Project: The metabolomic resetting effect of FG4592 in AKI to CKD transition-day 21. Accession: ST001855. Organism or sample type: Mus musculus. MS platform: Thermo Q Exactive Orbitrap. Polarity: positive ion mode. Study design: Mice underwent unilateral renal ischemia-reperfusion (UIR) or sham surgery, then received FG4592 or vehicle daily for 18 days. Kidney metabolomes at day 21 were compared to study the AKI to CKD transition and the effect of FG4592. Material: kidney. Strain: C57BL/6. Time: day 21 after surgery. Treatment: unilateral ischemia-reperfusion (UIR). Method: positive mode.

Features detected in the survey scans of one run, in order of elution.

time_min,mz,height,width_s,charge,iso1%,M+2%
2.85,156.1,3.1e5,22,-,-,-
2.85,115.1,2.6e5,18,-,-,-
2.85,135.1,2.5e5,7,-,-,-
2.87,127.0,2.5e6,21,-,-,-
2.87,116.1,1.8e6,13,1,14,-
2.87,187.1,3.3e5,12,-,-,-
2.87,291.1,3.1e5,8,-,-,-
2.87,169.1,2.9e5,22,-,-,-
2.87,174.1,2.4e5,21,-,-,-
2.90,150.0,2.1e6,12,-,-,-
2.90,171.1,2.1e6,15,-,-,-
2.90,102.1,1.9e6,22,1,10,-
2.90,104.1,1.8e6,22,-,-,-
2.90,144.1,1.4e6,10,-,-,-
2.90,90.1,1.3e6,25,-,-,-
2.90,111.1,1.1e6,28,-,-,-
2.90,300.1,6.0e5,13,-,-,-
2.90,160.1,5.0e5,67,-,-,-
2.90,217.2,2.8e5,15,-,-,-
2.90,143.1,2.6e5,18,-,-,-
2.90,100.1,2.3e5,34,-,-,-
2.90,127.1,2.1e5,16,-,-,-
2.90,170.1,2.0e5,19,-,-,-
2.92,113.0,2.6e6,13,-,-,-
2.92,259.1,1.4e6,6,-,-,-
2.92,128.1,1.2e6,5,-,-,-
2.92,224.1,1.2e6,29,1,15,-
2.92,102.1,1.0e6,6,-,-,-
2.92,182.0,6.1e5,10,1,16,-
2.92,152.1,5.3e5,32,-,-,-
2.92,153.1,4.8e5,24,-,-,-
2.92,221.1,4.0e5,19,-,-,-
2.92,230.0,4.0e5,7,-,-,-
2.92,171.1,3.6e5,10,-,-,-
2.92,247.0,3.3e5,9,-,-,-
2.92,140.0,3.0e5,15,-,-,-
2.92,271.0,2.8e5,9,-,-,-
2.92,291.1,2.5e5,13,-,-,-
2.92,537.2,2.1e5,13,-,-,-
2.95,153.0,1.9e6,37,-,-,-
2.95,133.1,1.7e6,9,-,-,-
2.95,199.2,1.1e6,13,-,-,-
2.95,134.0,9.1e5,12,-,-,-
2.95,182.1,6.5e5,18,1,15,-
2.95,138.1,6.0e5,41,-,-,-
2.95,99.0,3.2e5,25,-,-,-
2.95,213.1,2.5e5,6,-,-,-
2.95,135.1,2.4e5,18,-,-,-
2.95,277.1,2.0e5,9,-,-,-
2.97,205.1,2.7e6,6,-,-,-
2.97,198.1,5.7e5,12,-,-,-
2.97,220.1,2.5e5,15,-,-,-
2.97,196.1,2.4e5,7,-,-,-
2.97,121.1,2.0e5,10,-,-,-
2.97,117.1,2.0e5,19,-,-,-
2.99,99.1,4.6e5,25,-,-,-
2.99,111.1,3.3e5,190,-,-,-
2.99,155.1,3.1e5,48,-,-,-
2.99,88.1,2.6e5,7,-,-,-
2.99,211.1,2.3e5,45,-,-,-
2.99,141.1,2.2e5,26,-,-,-
3.02,150.0,2.0e6,6,-,-,-
3.02,128.1,1.3e6,15,-,-,-
3.02,144.1,1.0e6,22,-,-,-
3.02,130.1,8.2e5,12,-,-,-
3.02,156.0,7.0e5,18,-,-,-
3.02,134.1,5.5e5,10,1,11,-
3.02,264.1,5.0e5,7,-,-,-
3.02,140.1,4.1e5,15,-,-,-
3.02,237.1,4.1e5,15,-,-,-
3.02,317.1,2.9e5,28,-,-,-
3.02,162.1,2.8e5,25,-,-,-
3.02,169.1,2.6e5,35,-,-,-
3.02,248.1,2.6e5,7,-,-,-
3.02,172.2,2.5e5,28,-,-,-
3.02,127.1,2.0e5,9,-,-,-
3.04,116.1,1.8e6,7,-,-,-
3.04,132.1,1.6e6,15,-,-,-
3.04,137.1,4.6e5,25,-,-,-
3.04,202.1,3.6e5,13,-,-,-
3.04,232.2,2.7e5,6,-,-,-
3.07,132.1,2.0e6,6,-,-,-
3.07,101.1,1.5e6,4,-,-,-
3.07,132.1,6.7e5,6,-,-,-
3.07,231.2,5.7e5,9,-,-,-
3.07,132.1,5.3e5,7,-,-,-
3.07,221.2,4.7e5,10,-,-,-
3.07,153.1,4.4e5,15,-,-,-
3.07,173.1,3.9e5,10,-,-,-
3.07,242.1,3.9e5,13,-,-,-
3.07,268.1,3.3e5,13,-,-,-
3.07,249.1,3.3e5,37,-,-,-
3.07,113.1,2.2e5,9,-,-,-
3.07,400.2,2.2e5,7,-,-,-
3.09,410.3,3.1e6,15,1,23,6
3.09,144.1,1.3e6,12,-,-,-
3.09,114.1,1.1e6,9,-,-,-
3.09,133.1,1.1e6,12,-,-,-
3.09,150.1,5.3e5,7,-,-,-
3.09,140.1,3.2e5,10,-,-,-
3.09,331.3,2.8e5,171,-,-,-
3.09,128.1,2.6e5,7,-,-,-
3.09,86.1,2.4e5,12,-,-,-
3.09,232.0,2.1e5,10,-,-,-
3.09,415.1,2.0e5,7,-,-,-
3.12,295.2,1.4e6,19,1,17,-
3.12,196.1,9.5e5,15,1,20,14
3.12,202.2,9.3e5,9,-,-,-
3.12,111.1,8.4e5,10,-,-,-
3.12,129.1,6.1e5,7,-,-,-
3.12,231.2,5.1e5,12,-,-,-
3.12,221.1,5.0e5,22,-,-,-
3.12,282.1,4.5e5,10,-,-,-
3.12,135.1,3.0e5,10,-,-,-
3.12,169.1,2.5e5,9,-,-,-
3.14,102.1,2.0e6,15,1,10,-
3.14,264.1,1.2e6,15,-,-,-
3.14,114.1,6.6e5,7,-,-,-
3.14,206.1,4.2e5,29,-,-,-
3.14,230.1,4.1e5,15,-,-,-
3.14,121.1,3.1e5,12,-,-,-
3.14,170.1,2.6e5,19,-,-,-
3.14,127.1,2.0e5,12,-,-,-
3.17,205.1,2.6e6,6,1,10,5
3.17,116.1,1.9e6,10,1,12,8
3.17,151.1,5.5e5,12,-,-,-
3.17,138.1,4.4e5,9,-,-,-
3.17,246.1,3.9e5,19,-,-,-
3.17,187.1,3.2e5,13,-,-,-
3.17,167.1,2.8e5,10,-,-,-
3.17,122.1,2.0e5,35,-,-,-
3.19,114.1,1.1e6,6,-,-,-
3.19,129.1,6.9e5,10,1,15,-
3.19,148.1,4.0e5,34,-,-,-
3.19,120.1,3.9e5,9,-,-,-
3.19,125.1,2.7e5,26,-,-,-
3.19,85.0,2.2e5,53,-,-,-
3.19,193.1,2.1e5,10,-,-,-
3.21,154.0,3.4e6,6,1,10,-
3.21,123.1,3.1e6,6,-,-,-
3.21,116.1,1.6e6,6,1,14,10
3.21,154.0,8.6e5,7,-,-,-
3.21,154.0,8.2e5,7,-,-,-
3.21,194.1,2.5e5,6,-,-,-
3.24,211.1,2.1e5,15,-,-,-
3.26,133.1,4.1e6,7,-,-,-
3.26,324.2,3.9e6,13,-,-,-
3.26,205.1,2.6e6,6,1,24,5
3.26,127.0,2.4e6,10,1,15,-
3.26,144.1,1.1e6,12,1,10,-
3.26,176.0,6.2e5,6,-,-,-
3.28,145.0,2.7e6,34,-,-,-
3.28,171.1,2.0e6,10,1,11,-
3.28,144.1,1.1e6,12,1,10,-
3.28,229.2,9.4e5,18,-,-,-
3.28,182.1,9.3e5,17,1,7,-
3.28,99.1,4.5e5,23,-,-,-
3.28,131.0,4.0e5,208,-,-,-
3.28,160.1,3.4e5,19,-,-,-
3.28,258.1,2.9e5,9,-,-,-
3.28,179.1,2.5e5,15,-,-,-
3.28,185.1,2.4e5,69,-,-,-
3.28,162.1,2.2e5,31,-,-,-
3.28,247.1,2.1e5,13,-,-,-
3.31,190.1,4.1e5,9,1,22,-
3.31,119.0,3.5e5,9,-,-,-
3.31,222.1,3.3e5,18,-,-,-
3.31,225.1,2.1e5,21,-,-,-
3.33,114.1,6.0e5,9,-,-,-
3.33,83.1,5.1e5,106,-,-,-
3.33,166.1,4.7e5,16,-,-,-
3.33,107.1,4.7e5,7,-,-,-
3.33,112.1,2.4e5,68,-,-,-
3.36,160.0,7.9e5,15,1,18,-
3.36,120.1,6.8e5,10,-,-,-
3.36,156.1,4.7e5,34,-,-,-
3.36,217.2,2.7e5,18,-,-,-
3.36,169.1,2.7e5,10,-,-,-
3.36,243.1,2.4e5,19,-,-,-
3.36,143.1,2.1e5,28,-,-,-
3.38,205.1,2.8e6,6,1,10,-
3.38,176.0,1.3e6,15,-,-,-
3.38,326.1,1.1e6,16,-,-,-
3.38,199.2,1.1e6,21,1,14,-
3.38,107.1,5.2e5,35,-,-,-
3.38,140.0,3.1e5,18,-,-,-
3.38,125.1,2.6e5,23,-,-,-
3.38,172.2,2.5e5,37,-,-,-
3.38,115.1,2.4e5,7,-,-,-
3.41,152.1,2.5e5,6,-,-,-
3.41,167.0,2.3e5,68,-,-,-
3.43,159.0,1.6e6,19,-,-,-
3.43,104.1,1.4e6,10,-,-,-
3.43,224.1,1.1e6,49,-,-,-
3.43,144.1,1.1e6,9,-,-,-
3.43,115.0,6.6e5,32,-,-,-
3.43,156.0,6.2e5,13,-,-,-
3.43,137.1,4.5e5,13,-,-,-
3.43,154.1,2.3e5,26,-,-,-
3.43,174.1,2.3e5,45,-,-,-
3.46,123.1,2.9e6,12,-,-,-
3.46,245.1,1.0e6,7,-,-,-
3.46,144.1,9.7e5,22,-,-,-
3.46,153.1,6.5e5,9,-,-,-
3.46,140.1,2.6e5,13,-,-,-
3.46,135.0,2.0e5,20,-,-,-
3.48,127.0,2.3e6,15,-,-,-
3.48,128.1,1.2e6,13,-,-,-
3.48,104.1,1.2e6,9,-,-,-
3.48,277.1,5.2e5,19,-,-,-
3.48,140.0,2.8e5,9,-,-,-
3.51,145.0,2.6e6,7,-,-,-
3.51,171.1,2.0e6,16,-,-,-
3.51,102.1,1.9e6,19,-,-,-
3.51,153.0,1.4e6,9,-,-,-
3.51,160.0,8.2e5,19,-,-,-
3.51,229.2,8.0e5,17,1,14,-
3.51,327.0,7.8e5,10,-,-,-
3.51,158.1,4.6e5,37,-,-,-
3.51,121.0,3.7e5,19,-,-,-
3.51,230.1,3.3e5,9,-,-,-
3.51,187.1,3.2e5,24,-,-,-
3.51,131.1,3.1e5,12,-,-,-
3.51,88.1,2.8e5,9,-,-,-
3.51,99.0,2.8e5,25,-,-,-
3.51,135.1,2.6e5,12,-,-,-
3.51,248.1,2.6e5,10,-,-,-
3.51,217.2,2.4e5,13,-,-,-
3.51,158.0,2.3e5,22,-,-,-
3.51,167.1,2.2e5,25,-,-,-
3.51,170.1,2.1e5,29,-,-,-
3.53,123.1,2.9e6,10,-,-,-
3.53,205.1,2.8e6,12,-,-,-
3.53,153.1,9.5e5,9,-,-,-
3.53,154.0,6.1e5,12,-,-,-
3.53,153.1,4.7e5,6,-,-,-
3.53,140.1,4.0e5,7,-,-,-
3.53,160.1,3.4e5,29,-,-,-
3.53,155.1,2.6e5,22,-,-,-
3.53,176.1,2.4e5,34,-,-,-
3.56,143.0,9.9e5,28,-,-,-
3.56,114.1,9.6e5,79,-,-,-
3.56,127.1,7.5e5,6,-,-,-
3.56,158.1,4.8e5,42,-,-,-
3.56,140.0,2.7e5,9,-,-,-
3.58,127.0,2.2e6,13,-,-,-
3.60,147.0,1.8e6,10,1,15,9
3.60,116.1,1.4e6,8,-,-,-
3.60,129.1,6.5e5,6,-,-,-
3.60,169.1,2.6e5,12,-,-,-
3.63,123.0,4.1e6,8,-,-,-
3.63,119.0,2.0e6,6,-,-,-
3.63,344.1,1.6e6,11,1,17,-
3.63,137.1,1.1e6,6,1,9,21
3.63,114.1,9.3e5,82,-,-,-
3.63,153.1,8.5e5,16,-,-,-
3.63,121.1,5.8e5,15,-,-,-
3.63,478.1,5.2e5,25,1,21,-
3.63,460.2,5.2e5,7,-,-,-
3.63,249.1,3.7e5,7,-,-,-
3.63,213.1,3.5e5,17,-,-,-
3.63,187.1,3.4e5,11,-,-,-
3.63,182.1,3.3e5,6,-,-,-
3.63,163.0,3.2e5,53,-,-,-
3.63,326.1,3.1e5,16,-,-,-
3.63,182.1,2.5e5,10,-,-,-
3.63,135.1,2.5e5,19,-,-,-
3.63,154.1,2.3e5,20,-,-,-
3.63,161.1,2.2e5,13,-,-,-
3.63,155.1,2.0e5,9,-,-,-
3.65,147.0,2.8e6,6,-,-,-
3.65,205.1,2.6e6,7,-,-,-
3.65,119.1,2.0e6,6,-,-,-
3.65,153.0,1.1e6,16,-,-,-
3.65,154.1,5.7e5,9,-,-,-
3.65,120.1,5.6e5,10,-,-,-
3.65,99.1,4.3e5,6,-,-,-
3.65,115.1,2.4e5,9,-,-,-
3.67,411.3,3.0e5,7,-,-,-
3.67,322.1,2.8e5,12,-,-,-
3.70,136.1,3.5e6,7,1,12,3
3.70,145.0,2.5e6,52,-,-,-
3.70,205.1,2.5e6,4,1,16,-
3.70,221.1,5.6e5,26,-,-,-
3.70,153.1,3.9e5,10,-,-,-
3.70,187.1,3.6e5,10,-,-,-
3.70,99.0,3.1e5,6,-,-,-
3.70,133.1,2.5e5,6,-,-,-
3.70,155.1,2.3e5,15,-,-,-
3.70,125.1,2.3e5,12,-,-,-
3.72,102.1,1.7e6,7,-,-,-
3.72,128.1,1.2e6,18,-,-,-
3.72,129.1,6.2e5,7,-,-,-
3.72,237.2,4.7e5,16,-,-,-
3.72,121.0,3.4e5,19,-,-,-
3.72,140.0,3.4e5,18,-,-,-
3.72,120.1,3.3e5,27,-,-,-
3.72,249.1,2.7e5,15,-,-,-
3.75,127.0,2.2e6,7,-,-,-
3.75,171.1,2.2e6,15,-,-,-
3.75,119.1,6.0e5,13,-,-,-
3.75,156.0,4.4e5,13,-,-,-
3.75,140.1,3.8e5,15,-,-,-
3.75,160.1,3.6e5,23,-,-,-
3.75,169.1,2.8e5,24,-,-,-
3.75,155.1,2.5e5,10,-,-,-
3.75,115.1,2.3e5,6,-,-,-
3.75,124.1,2.0e5,87,-,-,-
3.77,145.1,2.3e6,6,-,-,-
3.77,218.1,1.8e6,15,1,8,-
3.77,182.1,1.8e6,10,1,5,5
3.77,104.1,1.4e6,22,-,-,-
3.77,132.1,1.1e6,12,-,-,-
3.77,325.2,1.0e6,51,1,13,-
3.77,126.1,7.7e5,8,-,-,-
3.77,120.1,4.9e5,21,1,16,-
3.77,182.0,4.5e5,6,1,21,19
3.77,126.0,2.9e5,6,-,-,-
3.77,221.2,2.4e5,10,-,-,-
3.77,204.1,2.1e5,10,-,-,-
3.77,436.3,2.1e5,48,-,-,-
3.80,183.0,9.7e5,118,1,9,14
3.80,229.1,3.4e5,8,-,-,-
3.80,132.1,2.8e5,12,-,-,-
3.80,142.1,2.6e5,58,-,-,-
3.82,145.1,2.2e5,13,-,-,-
3.82,219.1,2.0e5,19,-,-,-
3.85,205.1,2.8e6,10,-,-,-
3.85,127.0,2.1e6,7,-,-,-
3.85,158.1,4.2e5,50,-,-,-
3.85,98.1,2.9e5,50,-,-,-
3.85,125.1,2.8e5,22,-,-,-
3.85,179.1,2.6e5,34,-,-,-
3.87,113.0,2.2e6,16,-,-,-
3.87,153.0,9.9e5,6,1,18,-
3.87,126.1,8.2e5,10,-,-,-
3.87,223.1,6.4e5,195,-,-,-
3.87,153.1,6.2e5,9,-,-,-
3.87,217.1,3.8e5,15,-,-,-
3.87,174.1,2.5e5,30,-,-,-
3.87,143.1,2.1e5,16,-,-,-
3.90,127.0,2.1e6,14,-,-,-
3.90,199.2,1.2e6,60,1,14,-
3.90,144.1,9.9e5,12,-,-,-
3.90,160.0,8.1e5,9,1,19,21
3.90,130.1,7.1e5,10,-,-,-
3.90,129.1,6.8e5,16,-,-,-
3.90,156.0,5.1e5,22,-,-,-
3.90,152.1,3.9e5,22,-,-,-
3.90,186.1,3.4e5,21,-,-,-
3.90,160.1,3.4e5,18,-,-,-
3.90,140.1,3.0e5,6,-,-,-
3.90,156.1,2.2e5,15,-,-,-
3.90,199.1,2.0e5,85,-,-,-
3.92,123.1,2.3e6,7,-,-,-
3.92,183.0,8.7e5,7,-,-,-
3.92,153.1,5.5e5,13,-,-,-
3.92,237.2,4.9e5,6,-,-,-
3.92,187.1,3.0e5,9,-,-,-
3.92,115.1,2.9e5,21,-,-,-
3.95,99.0,2.7e5,7,-,-,-
3.95,117.1,2.4e5,24,-,-,-
3.95,147.1,2.0e5,31,-,-,-
3.97,127.0,2.5e6,6,-,-,-
3.97,171.1,1.9e6,12,-,-,-
3.97,128.1,1.2e6,19,-,-,-
3.97,107.1,5.3e5,12,-,-,-
3.97,166.1,4.5e5,13,-,-,-
3.97,135.1,3.1e5,40,-,-,-
4.00,205.1,2.8e6,16,1,12,-
4.00,264.1,1.1e6,22,-,-,-
4.00,126.1,8.6e5,13,-,-,-
4.00,132.1,6.9e5,6,-,-,-
4.00,115.0,6.1e5,31,-,-,-
4.00,151.1,4.8e5,25,-,-,-
4.00,158.1,4.3e5,24,-,-,-
4.00,133.1,3.1e5,9,-,-,-
4.00,152.1,2.8e5,13,-,-,-
4.00,89.1,2.1e5,185,-,-,-
4.00,103.0,2.1e5,27,-,-,-
4.02,150.0,1.9e6,4,-,-,-
4.02,116.1,1.6e6,31,-,-,-
4.02,133.1,6.3e5,6,-,-,-
4.02,246.1,5.6e5,21,-,-,-
4.02,129.1,4.9e5,153,-,-,-
4.02,231.2,3.6e5,15,-,-,-
4.02,140.1,3.5e5,21,-,-,-
4.02,179.1,2.5e5,15,-,-,-
4.02,99.0,2.5e5,10,-,-,-
4.02,211.1,2.3e5,30,-,-,-
4.02,168.1,2.2e5,12,-,-,-
4.02,158.0,2.1e5,24,-,-,-
4.05,410.3,2.3e6,10,1,23,-
4.05,127.1,8.7e5,4,-,-,-
4.05,130.1,6.5e5,6,-,-,-
4.05,133.1,5.1e5,12,-,-,-
4.05,187.1,3.5e5,15,-,-,-
4.05,137.1,2.1e5,6,-,-,-
4.05,173.1,2.0e5,12,-,-,-
4.07,183.0,7.3e5,6,1,20,18
